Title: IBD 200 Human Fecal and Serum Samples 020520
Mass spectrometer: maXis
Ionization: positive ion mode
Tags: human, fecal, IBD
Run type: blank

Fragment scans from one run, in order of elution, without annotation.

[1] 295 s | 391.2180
dominant, > 30 %: [180.9723 77.0064 174.9548 190.9525 137.0104 337.2191 363.1735 285.0920 196.9881 216.9964 123.0814 192.9669 214.9825 377.2162]

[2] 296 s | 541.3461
dominant, > 30 %: [539.3209]
intermediate, 10–30 %: [121.0125 307.2118 265.1360 137.0092 291.2003 95.0871 124.0822 245.1156]
minor, ≤ 10 %: [326.2245 400.2336 239.1102 329.1930 205.1057]

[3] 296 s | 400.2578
dominant, > 30 %: [397.3253 380.3171 398.3270 379.3141 398.2458]
intermediate, 10–30 %: [77.0067 381.2173 397.2412 381.3195 132.9616 400.2521 134.9940 95.0861]
minor, ≤ 10 %: [383.2416]

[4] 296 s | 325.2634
dominant, > 30 %: [77.0061 137.0093]
intermediate, 10–30 %: [121.0138 95.0861 95.0500 122.0157 118.9982 93.0704 171.0160 91.0554 109.1023 97.0477 105.0700 75.0275]

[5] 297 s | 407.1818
dominant, > 30 %: [393.2960 153.0032 69.0456]
intermediate, 10–30 %: [229.0620 391.2824 77.0067 242.9450 180.9672 265.0807 389.1955 93.0694 81.0715 196.9731 361.1557]

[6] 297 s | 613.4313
dominant, > 30 %: [307.2132 319.2248 289.2021]
intermediate, 10–30 %: [223.1185 321.2401 343.1717 205.1083 305.1747 308.2136 121.0150 239.1126 89.0590 137.0091 221.1030]

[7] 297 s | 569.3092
dominant, > 30 %: [567.2808 333.2051 321.2403]
intermediate, 10–30 %: [263.1614 73.0300 133.0893 124.0784 551.2803 343.1693 365.1748 281.1725 407.2043 566.2781 286.1424]

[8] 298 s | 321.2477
dominant, > 30 %: [137.0093 118.9992 153.0041]
intermediate, 10–30 %: [171.0140 121.0124 321.2432 319.2235 139.0095 138.0099 77.0057 114.9518]
minor, ≤ 10 %: [155.0183 132.9639 91.0548]

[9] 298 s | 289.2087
dominant, > 30 %: [121.0144 137.0091 118.9985 153.0046]
intermediate, 10–30 %: [171.0148 104.9830 122.9945]
minor, ≤ 10 %: [123.0104 122.0150 155.0204 138.0090 75.0263 154.0048 156.9984]

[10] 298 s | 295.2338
dominant, > 30 %: [95.0497 81.0698 95.0859 79.0542 149.0241 67.0551 105.0703]
intermediate, 10–30 %: [93.0704 99.0446 109.0654 119.0870 135.0807 121.1023 107.0863]

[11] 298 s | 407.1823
dominant, > 30 %: [393.2923 69.0452 389.1946 77.0057]
intermediate, 10–30 %: [81.0701 344.3037 381.1829 171.0830 137.0059 363.1704 337.2241 229.0613 265.0870 147.0458]

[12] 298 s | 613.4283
dominant, > 30 %: [307.2138 319.2263 289.2012 308.2160]
intermediate, 10–30 %: [205.1075 223.1188 343.1739 321.2414 121.0152 333.2050 239.1134 137.0095 335.2216 133.0872]

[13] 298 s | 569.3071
dominant, > 30 %: [567.2801 133.0875]
intermediate, 10–30 %: [319.2218 333.2059 263.1622 279.1561 329.1964 80.0554 89.0610 381.1764 360.2327 363.1699 102.0685 247.0680]

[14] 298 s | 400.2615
dominant, > 30 %: [379.3153 397.3263 398.3295 398.2379 380.3196 77.0063]
intermediate, 10–30 %: [137.0086 381.3140 397.2363 95.0874 174.9553 153.0041 380.2278 381.2306]

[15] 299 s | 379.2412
dominant, > 30 %: [377.2274 363.2354 263.1151 341.2455 325.2558 137.0114 342.2549 365.2460 347.2342 345.1895 221.1044 324.2491 214.9874 377.1916]

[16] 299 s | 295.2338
dominant, > 30 %: [95.0494 81.0702 95.0872 149.0238]
intermediate, 10–30 %: [67.0554 109.0664 91.0548 93.0696 105.0717 99.0446 121.1021 81.0345 97.0651 114.9526]

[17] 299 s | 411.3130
dominant, > 30 %: [393.2947 69.0444 77.0057 394.2964]
intermediate, 10–30 %: [395.3025 409.2042 95.0871]
minor, ≤ 10 %: [409.2874 109.1020 391.2026 229.0628 377.3012 265.0807 381.1779]

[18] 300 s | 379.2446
dominant, > 30 %: [137.0095 77.0057 118.9993 239.1052 79.0555 132.9630 263.1122 208.9640 313.2036 139.0055 196.9705 340.3943 210.9887 363.1841]

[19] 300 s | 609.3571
dominant, > 30 %: [307.2123 321.2407 289.2015 335.2211]
intermediate, 10–30 %: [121.0164 223.1198 337.2285 205.1095 239.1122 343.1729 89.0597 133.0860 305.2420 336.2246]

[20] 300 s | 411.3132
dominant, > 30 %: [393.2942 69.0454 77.0061]
intermediate, 10–30 %: [395.3038 394.2936 95.0859]
minor, ≤ 10 %: [377.2990 95.0172 81.0702 143.0530 153.0174 159.0876 180.9745 107.0856]

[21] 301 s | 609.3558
dominant, > 30 %: [307.2144 289.2030 335.2216 321.2446 343.1731 337.2352 319.2264]
intermediate, 10–30 %: [205.1086 223.1212 89.0599 305.2497 221.1027 239.1131 121.0141]

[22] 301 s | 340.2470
dominant, > 30 %: [77.0060]
intermediate, 10–30 %: [95.0171 95.0858 109.1021]
minor, ≤ 10 %: [79.0551 137.0097 117.0367 101.0425 81.0703 323.2431 121.1021 153.0040 307.2462 157.0699]

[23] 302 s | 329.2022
dominant, > 30 %: [121.0144 137.0093 153.0042]
intermediate, 10–30 %: [171.0147 77.0059 118.9989 155.0199 95.0494]
minor, ≤ 10 %: [104.9837 122.0151 95.0850 154.0042 138.0097 139.0053]

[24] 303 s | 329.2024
dominant, > 30 %: [121.0142 137.0093 153.0043]
intermediate, 10–30 %: [171.0156 77.0065 118.9986 155.0188 122.0147 95.0504]
minor, ≤ 10 %: [138.0091 123.0120 75.0272 151.0762 123.0823]

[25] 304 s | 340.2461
dominant, > 30 %: [77.0064 323.2409 325.2553 95.0859 81.0708]
intermediate, 10–30 %: [338.2399 109.1016 95.0160 324.2455 303.1812 147.0482 117.0376 159.0842 137.0106]

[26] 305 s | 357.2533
dominant, > 30 %: [77.0061]
intermediate, 10–30 %: [339.2314 95.0862 81.0698 91.0547 340.2361 67.0551 117.0383 129.0371 121.0124 119.0858 137.0095 95.0157 323.2374]

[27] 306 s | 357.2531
dominant, > 30 %: [77.0063 339.2330 95.0860]
intermediate, 10–30 %: [129.0376 323.2411 95.0158 105.0707 159.0479 321.2262 79.0548 81.0711 119.0869 121.0151 91.0542]

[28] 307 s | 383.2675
dominant, > 30 %: [381.2419]
intermediate, 10–30 %: [114.9522 153.0246 71.0868 85.1016 95.0870 329.1967 121.0147 178.9682 109.1030 137.0087 152.9987 178.9297 214.9852]

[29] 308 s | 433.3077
dominant, > 30 %: [179.0022 194.9985 164.9860 197.0126 180.9807 213.0091 381.1834 210.9933 345.1581 229.0026]
intermediate, 10–30 %: [363.1690 214.9872 137.0099 180.0002]

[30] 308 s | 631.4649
dominant, > 30 %: [335.2197 333.2049]
intermediate, 10–30 %: [321.2405 319.2255 336.2235 337.2356 334.2068]
minor, ≤ 10 %: [329.1900 322.2422 343.1757 359.1706 326.1861 133.0876 381.1834]

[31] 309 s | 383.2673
dominant, > 30 %: [381.2443]
intermediate, 10–30 %: [137.0092 77.0063 95.0868 74.0628 214.9925 365.2459 81.0703 123.1168 194.9585 121.1004 338.2062 93.0692 171.0171]

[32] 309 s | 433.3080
dominant, > 30 %: [179.0022 194.9980 164.9862 197.0114 229.0037 213.0074 210.9918 381.1802]
intermediate, 10–30 %: [363.1689 180.0022 180.9827 345.1597 198.9910 214.9878]

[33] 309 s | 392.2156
dominant, > 30 %: [377.2119 190.9508 180.9798 363.1689 160.9402 381.1882 337.2229 139.0076 95.0895 77.0052 162.9842 137.0097 178.9606 196.9722]

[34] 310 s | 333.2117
dominant, > 30 %: [121.0143 137.0093 123.0104 171.0150 153.0037 122.0138]
intermediate, 10–30 %: [139.0066 155.0193 138.0098 118.9980 155.0006 134.9947 132.9646 157.0146]

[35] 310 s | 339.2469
dominant, > 30 %: [77.0057 95.0156]
intermediate, 10–30 %: [137.0083 93.0703 323.2418 337.2332 95.0865 159.0494 159.0859 129.0359 153.0034 109.1024]
minor, ≤ 10 %: [119.0000 79.0550]

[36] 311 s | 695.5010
dominant, > 30 %: [335.2202 333.2053 383.2609 381.2440 337.2366 397.2363]
intermediate, 10–30 %: [395.2237 321.2436 409.1761 336.2224 384.2608 391.1624 363.1691 381.1805]

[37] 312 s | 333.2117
dominant, > 30 %: [137.0093 121.0140 153.0046 122.0151 123.0124 139.0066]
intermediate, 10–30 %: [118.9976 155.0008 138.0098 155.0192 171.0153 154.0049 81.0693 172.0155]

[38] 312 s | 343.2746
dominant, > 30 %: [77.0059]
intermediate, 10–30 %: [95.0167 240.2329 117.0382 95.0867 323.2434 78.0060 81.0708]
minor, ≤ 10 %: [93.0717 67.0549 109.1024 325.2586 307.2417 171.0835]

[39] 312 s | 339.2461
dominant, > 30 %: [77.0060]
intermediate, 10–30 %: [137.0093 93.0705 117.0369 95.0856 323.2429 337.2328 153.0039 95.0168 157.0684 159.0481 118.9990]
minor, ≤ 10 %: [123.1167 171.0152]

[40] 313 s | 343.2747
dominant, > 30 %: [77.0060]
intermediate, 10–30 %: [95.0170 95.0864]
minor, ≤ 10 %: [109.1015 117.0384 79.0022 93.0703 78.0068 67.0550 137.0110 79.0543 81.0701 153.0039 107.0858]

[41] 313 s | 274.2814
dominant, > 30 %: [118.9983 88.0759 137.0091 256.2633 174.9547 153.0024 102.0912 230.2500 70.0658 106.0885 190.9517]
intermediate, 10–30 %: [81.0707 171.0160 149.0218]

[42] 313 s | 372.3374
dominant, > 30 %: [77.0060]
intermediate, 10–30 %: [109.0657 370.3129 95.0503 137.0096 337.2209 185.0658 95.0166 81.0711 123.0804 153.0051 118.9980 171.0148 337.2909]

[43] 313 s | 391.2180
dominant, > 30 %: [137.0105 174.9579 180.9749 363.1643 162.9814 214.9809 381.1877 208.9599 345.1608 190.9524 160.9402 118.9972 216.9908 337.2170]

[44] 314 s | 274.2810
dominant, > 30 %: [256.2640 106.0873 88.0760 118.9983 102.0927 137.0090 70.0651]
intermediate, 10–30 %: [230.2513 155.0210 171.0147 150.9763 75.0257 153.0044 114.9503]

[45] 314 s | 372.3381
dominant, > 30 %: [77.0059 137.0091]
intermediate, 10–30 %: [109.0645 95.0855 178.1292 95.0167 121.0660 337.2165 323.2393 370.3183 177.1262 123.0789 95.0508 137.0966]

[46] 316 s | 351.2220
dominant, > 30 %: [121.0141 137.0087 153.0038]
intermediate, 10–30 %: [123.0116 349.2008 171.0146 77.0048 118.9996 132.9627 114.9519 155.0184 139.0124 155.0020 154.0040]

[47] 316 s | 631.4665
dominant, > 30 %: [335.2201 333.2046]
intermediate, 10–30 %: [321.2409 337.2369 319.2270 329.1926 334.2085 336.2264]
minor, ≤ 10 %: [322.2470 326.6892 343.1688 323.2530 326.1844 349.1980]

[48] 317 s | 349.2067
dominant, > 30 %: [121.0144 137.0085 153.0042]
intermediate, 10–30 %: [118.9979 77.0055 171.0139 123.0109 347.1841 205.1075 155.0213 122.0156]
minor, ≤ 10 %: [239.1137 223.1169 168.9854]

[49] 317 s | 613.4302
dominant, > 30 %: [307.2133 289.2034 319.2262 223.1200 205.1088]
intermediate, 10–30 %: [239.1133 321.2406 308.2136 221.1055 320.2297 433.2963 137.0089 121.0153]
minor, ≤ 10 %: [290.2033]

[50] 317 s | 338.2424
dominant, > 30 %: [336.2236 323.2408 303.1818]
intermediate, 10–30 %: [77.0057 338.2383 239.1146 336.3197 153.0052 137.0085 81.0697 161.0633 95.0863 221.1040 319.2298]

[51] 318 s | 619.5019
dominant, > 30 %: [540.0063 321.2401 319.2261 558.0160 477.9897]
intermediate, 10–30 %: [475.9920 415.9722 455.9856 320.2281 335.2214 322.2464]
minor, ≤ 10 %: [541.0105 413.9777 393.9690]

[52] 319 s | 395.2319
dominant, > 30 %: [379.3146]
intermediate, 10–30 %: [380.3179]
minor, ≤ 10 %: [77.0053 377.2124 69.0457 95.0620 137.0103 361.3053 216.9934 180.9714 153.0044]

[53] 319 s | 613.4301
dominant, > 30 %: [307.2130 319.2241 289.2036]
intermediate, 10–30 %: [205.1082 223.1190 308.2131 121.0145 239.1146 433.2969 321.2391 290.2035 309.2113 137.0096]
minor, ≤ 10 %: [343.1754]

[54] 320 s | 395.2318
dominant, > 30 %: [379.3158]
intermediate, 10–30 %: [380.3170]
minor, ≤ 10 %: [377.2114 77.0074 69.0455 379.2285 153.0030 393.2129 321.3253 145.0441 95.0599 381.3177 137.0092 162.9836]

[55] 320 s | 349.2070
dominant, > 30 %: [121.0147 137.0093]
intermediate, 10–30 %: [153.0049 171.0141 122.0131 138.0086 118.9991 77.0070 347.1816]
minor, ≤ 10 %: [81.0708 205.1096 333.2926 203.0850 155.0011]

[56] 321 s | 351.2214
dominant, > 30 %: [121.0143 137.0098 153.0045]
intermediate, 10–30 %: [77.0063 123.0138 132.9639 122.0147 139.0043 349.1984 349.2871 208.9639 116.9686 173.0114 155.0233]

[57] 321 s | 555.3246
dominant, > 30 %: [553.2981]
intermediate, 10–30 %: [552.3677 319.2267]
minor, ≤ 10 %: [537.3060 329.1927 291.1957 249.1413 391.1620 553.2376 309.2048 321.2421 345.1604 249.1840 346.1615]

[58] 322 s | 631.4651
dominant, > 30 %: [335.2203 333.2042 321.2398]
intermediate, 10–30 %: [329.1956 319.2248 334.2079 336.2245 337.2338 326.1843]
minor, ≤ 10 %: [322.2434 133.0884 179.0037 323.2532 330.1951]

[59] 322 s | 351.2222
dominant, > 30 %: [121.0143 137.0097]
intermediate, 10–30 %: [153.0035 171.0148 138.0096 349.1966 132.9645 139.0077 114.9516 123.0108 77.0059 333.2889 122.0146 95.0862]

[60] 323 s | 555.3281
dominant, > 30 %: [553.3007]
intermediate, 10–30 %: [321.2411 255.1577 537.3071]
minor, ≤ 10 %: [319.2255 249.1869 320.2276 307.2164 363.1724 345.1528 317.2262 329.1976 391.1703 243.1218]

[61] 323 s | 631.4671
dominant, > 30 %: [335.2201 333.2050]
intermediate, 10–30 %: [321.2412 319.2242 329.1965 337.2346 336.2217 334.2090]
minor, ≤ 10 %: [322.2451 326.1876 323.2548 343.1759 320.2308 210.9908]

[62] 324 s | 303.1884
dominant, > 30 %: [137.0093 118.9986 153.0046 121.0138 171.0151]
intermediate, 10–30 %: [155.0196 119.9981]
minor, ≤ 10 %: [151.0254 104.9840 134.9928 138.0084 154.0043 203.0931 169.0354]

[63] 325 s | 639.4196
dominant, > 30 %: [343.1728 319.2259 329.1933 321.2407 330.1967 333.2012]
intermediate, 10–30 %: [344.1762 331.1901 335.2187 337.2341 320.2296 322.2426 383.2654 255.1570]

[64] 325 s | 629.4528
dominant, > 30 %: [333.2049 335.2219 321.2395 319.2259]
intermediate, 10–30 %: [326.1859 334.2091 322.2454 336.2235 343.1729]
minor, ≤ 10 %: [331.1882 323.2568 317.2083 320.2318 307.1940]

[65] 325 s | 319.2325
dominant, > 30 %: [137.0091 153.0029 118.9983]
intermediate, 10–30 %: [121.0152 171.0144 155.0182 190.9485 174.9585 155.0013 301.1621 119.9974 105.0211 93.0703 105.0715]

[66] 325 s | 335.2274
dominant, > 30 %: [333.2054 153.0033]
intermediate, 10–30 %: [137.0099 171.0144 118.9997 121.0151 155.0207 77.0060 154.0047 123.0098 277.1771]
minor, ≤ 10 %: [317.2094 138.0095 150.9734]

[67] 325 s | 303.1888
dominant, > 30 %: [137.0093 118.9985 153.0043 121.0143]
intermediate, 10–30 %: [171.0150 155.0198 134.9932 138.0096]
minor, ≤ 10 %: [122.9934 119.9997 104.9825 135.0306 172.0156 138.9894]

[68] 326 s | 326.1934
dominant, > 30 %: [77.0056 121.0151 137.0099]
intermediate, 10–30 %: [221.0983 263.1440 95.0490 95.0165 171.0149 223.1169 326.1890 205.1089 235.1708 179.0495 95.0870]

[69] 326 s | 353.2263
dominant, > 30 %: [351.2153 337.2203 200.1168 209.1200]
intermediate, 10–30 %: [77.0066 99.0625 217.1197 333.2029 351.2989 343.2056 208.1124 123.0122 344.2125 181.0689]

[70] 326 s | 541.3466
dominant, > 30 %: [539.3203]
intermediate, 10–30 %: [307.2118 308.2169 121.0148 205.1100 289.2007]
minor, ≤ 10 %: [329.1918 223.1189 519.2281 239.1138 539.2476 137.0087 501.2096 346.1577]

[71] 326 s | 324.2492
dominant, > 30 %: [77.0056 121.0142 137.0090 153.0026]
intermediate, 10–30 %: [95.0159 174.9553 190.9502 155.0195 171.0159 95.0863 132.9617 91.0555 118.9979 160.9398]

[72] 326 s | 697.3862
dominant, > 30 %: [335.2206 383.2587 409.1772 381.2440 391.1656]
intermediate, 10–30 %: [336.2192 333.2035 337.2323 381.1808 384.2584 321.2367 397.2380 382.2445 392.1656]

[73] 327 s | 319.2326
dominant, > 30 %: [137.0092 118.9988 153.0056 171.0154]
intermediate, 10–30 %: [155.0191 134.9943 81.0694 174.9539 95.0874 121.0123 149.0468 132.9651 190.9527 119.9969]

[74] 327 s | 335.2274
dominant, > 30 %: [333.2052]
intermediate, 10–30 %: [137.0083 153.0045 118.9986 121.0145 171.0141 159.0823 317.2069]
minor, ≤ 10 %: [190.9525 77.0067 123.0118 139.0048 285.1707 154.0038]

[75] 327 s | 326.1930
dominant, > 30 %: [77.0059 121.0144 137.0078]
intermediate, 10–30 %: [221.1000 171.0144 153.0044 205.1070 239.1122 95.0170 188.0551 95.0873 263.1396 223.1209 245.1326]

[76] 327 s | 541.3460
dominant, > 30 %: [539.3175]
intermediate, 10–30 %: [307.2133 289.2046 223.1198 239.1143 329.1964 121.0141 137.0091]
minor, ≤ 10 %: [205.1083 237.1367 153.0035 345.1577 330.1981 308.2174]

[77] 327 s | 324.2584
dominant, > 30 %: [77.0062 121.0150 137.0092 153.0036]
intermediate, 10–30 %: [174.9561 171.0136 95.0165 95.0859 190.9515 111.0619 118.9955 114.9516 183.0009 160.9420]

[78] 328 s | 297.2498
dominant, > 30 %: [95.0502 95.0863 93.0696]
intermediate, 10–30 %: [81.0709 91.0546 121.1013 67.0546 107.0843 79.0540 81.0340 105.0699 109.0993 77.0061 109.0652]

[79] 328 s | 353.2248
dominant, > 30 %: [351.2138 337.2204 353.2210 200.1151 209.1224 333.2028]
intermediate, 10–30 %: [343.2055 217.1206 132.9641 335.2126 339.2311 99.0616 333.2919 121.0139]

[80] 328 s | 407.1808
dominant, > 30 %: [393.2922 69.0444 196.9759 214.9870 77.0049 153.0047 137.0086 154.9850 224.9344 363.1735]
intermediate, 10–30 %: [263.1464 212.9741 201.0607 236.1032]

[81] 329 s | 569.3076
dominant, > 30 %: [567.2823]
intermediate, 10–30 %: [319.2191 321.2384 343.1715 329.1975 326.1843 137.0077 263.2014 263.1593 567.3755 330.1925 89.0609 214.9867 331.1815]

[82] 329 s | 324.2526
dominant, > 30 %: [77.0056 322.2442 121.0136 137.0088 205.1100 263.1429]
intermediate, 10–30 %: [153.0041 289.2015 307.2124 223.1175 239.1175 221.0989 109.1004 309.2632]

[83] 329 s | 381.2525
dominant, > 30 %: [77.0058 95.0869 174.9555 153.0026 74.0594 190.9491 196.9794 209.9688 194.9628 230.0957 219.1762 325.1576 121.0144 159.0529]

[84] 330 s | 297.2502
dominant, > 30 %: [95.0497 81.0701 95.0867 79.0554]
intermediate, 10–30 %: [93.0707 107.0872 221.1897 77.0060 69.0704 121.1011 193.0165 109.1021 123.0805 145.1013]

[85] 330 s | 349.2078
dominant, > 30 %: [121.0145 137.0093]
intermediate, 10–30 %: [153.0032 171.0163 122.0145 123.0113 118.9984]
minor, ≤ 10 %: [114.9529 138.0089 155.0171 223.1201 77.0063 95.0861 221.1029]

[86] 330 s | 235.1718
dominant, > 30 %: [100.9378 114.9528 149.0464 118.9484 114.9975 133.0515 124.0040 132.9638 137.0100]
intermediate, 10–30 %: [116.9697 133.0145 96.9879 116.0053 73.0471]

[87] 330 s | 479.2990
dominant, > 30 %: [326.1862 326.6872]
intermediate, 10–30 %: [327.1863 263.1440 335.1947]
minor, ≤ 10 %: [327.6884 328.1850 477.3137 328.6895 335.6948 477.2484 323.2090 314.1936 315.1837]

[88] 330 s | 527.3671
dominant, > 30 %: [525.3383]
intermediate, 10–30 %: [137.0081 329.1957 239.1172 393.1747 171.0141 325.2620 223.1159 399.2256 221.1528 365.2282 363.1707]
minor, ≤ 10 %: [345.1576 155.0197]

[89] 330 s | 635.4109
dominant, > 30 %: [329.1949 335.2197 319.2232 321.2420 337.2345]
intermediate, 10–30 %: [330.1957 336.2237 333.2101 326.1873 343.1762 339.2500 326.6847]
minor, ≤ 10 %: [334.2067 322.2429]

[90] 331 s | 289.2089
dominant, > 30 %: [121.0145 137.0092 118.9989 153.0043]
intermediate, 10–30 %: [171.0149 104.9831 155.0197 122.0143 138.0091 75.0267]
minor, ≤ 10 %: [122.9933 123.0120 138.9889 139.0054]

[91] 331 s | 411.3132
dominant, > 30 %: [69.0450 393.2916 77.0061]
intermediate, 10–30 %: [145.0433 394.3005 409.2815 95.0173 180.9815 381.1829 147.0480 157.0676 345.1593 109.1021 201.0631]
